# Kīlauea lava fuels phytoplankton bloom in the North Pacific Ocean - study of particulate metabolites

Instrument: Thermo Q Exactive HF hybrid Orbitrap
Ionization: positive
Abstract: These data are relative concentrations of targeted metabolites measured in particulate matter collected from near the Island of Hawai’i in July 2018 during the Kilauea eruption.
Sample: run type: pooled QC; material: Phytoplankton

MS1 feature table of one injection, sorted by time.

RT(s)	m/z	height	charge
767	95.050	9.8e4	-
767	105.045	1.2e5	-
767	102.092	1.1e5	-
767	131.035	4.1e4	-
768	94.546	1.1e5	-
768	144.995	4.4e4	-
768	124.041	4.2e4	-
769	122.538	3.1e4	-
769	156.991	1.1e5	-
770	91.030	1.3e5	-
770	169.009	4.1e4	-
770	102.043	3.3e4	-
770	111.021	4.0e5	-
770	111.522	4.2e4	-
770	199.988	3.0e5	-
770	103.956	2.4e5	-
770	111.538	4.2e4	-
770	144.968	3.5e4	-
771	188.563	1.2e5	-
771	222.600	4.9e4	-
771	102.027	4.9e4	-
772	124.042	3.4e4	-
772	474.314	1.1e5	1
772	95.050	9.0e4	-
773	102.041	5.6e4	-
773	122.557	4.4e4	-
773	111.021	3.6e5	-
774	102.028	4.7e4	-
774	122.537	3.4e4	-
775	218.937	4.8e4	-
775	188.563	1.0e5	-
775	222.601	4.4e4	-
775	124.041	4.1e4	-
775	131.035	3.2e4	-
776	111.522	4.1e4	-
776	111.021	4.1e5	-
776	197.020	4.3e4	-
777	371.316	5.2e4	1
777	131.035	3.7e4	-
778	188.563	1.1e5	-
778	199.008	3.1e4	-
778	343.772	3.2e4	-
779	122.539	3.4e4	-
779	124.041	3.2e4	-
780	111.021	4.0e5	-
781	111.538	3.3e4	-
781	111.021	3.9e5	-
782	103.956	2.4e5	-
782	94.547	6.5e4	-
782	102.028	4.3e4	-
782	124.041	3.8e4	-
783	214.986	5.7e4	-
783	131.035	3.5e4	-
783	188.563	8.8e4	-
783	111.522	3.8e4	-
784	102.041	5.6e4	-
785	197.020	4.0e4	-
785	124.043	3.2e4	-
786	222.600	4.5e4	-
786	111.538	4.1e4	-
786	94.546	9.9e4	-
786	143.562	5.3e4	-
787	111.021	4.2e5	-
787	391.284	3.2e5	1
787	102.027	4.5e4	-
787	103.956	2.3e5	-
788	95.050	5.7e4	-
789	91.030	1.3e5	-
789	124.041	4.1e4	-
790	95.050	6.3e4	-
790	218.157	3.3e4	-
790	94.547	7.6e4	-
790	111.522	3.6e4	-
791	131.035	4.1e4	-
792	94.546	8.8e4	-
793	144.994	4.5e4	-
793	111.021	4.0e5	-
794	95.050	5.2e4	-
795	94.546	1.0e5	-
796	124.044	3.3e4	-
796	111.021	3.5e5	-
796	197.020	3.7e4	-
796	111.021	3.5e5	-
796	235.869	6.2e4	-
797	102.027	4.0e4	-
798	95.050	5.8e4	-
798	222.601	4.3e4	-
798	103.956	2.4e5	-
798	111.021	3.8e5	-
798	216.940	2.5e5	-
798	102.092	1.0e5	-
798	222.599	4.5e4	-
799	182.027	4.5e4	-
799	188.563	1.0e5	-
799	228.232	7.0e4	-
799	209.077	6.5e4	-
799	167.548	3.8e4	-
800	144.996	5.2e4	-
800	101.079	4.9e4	-
800	91.030	1.4e5	-
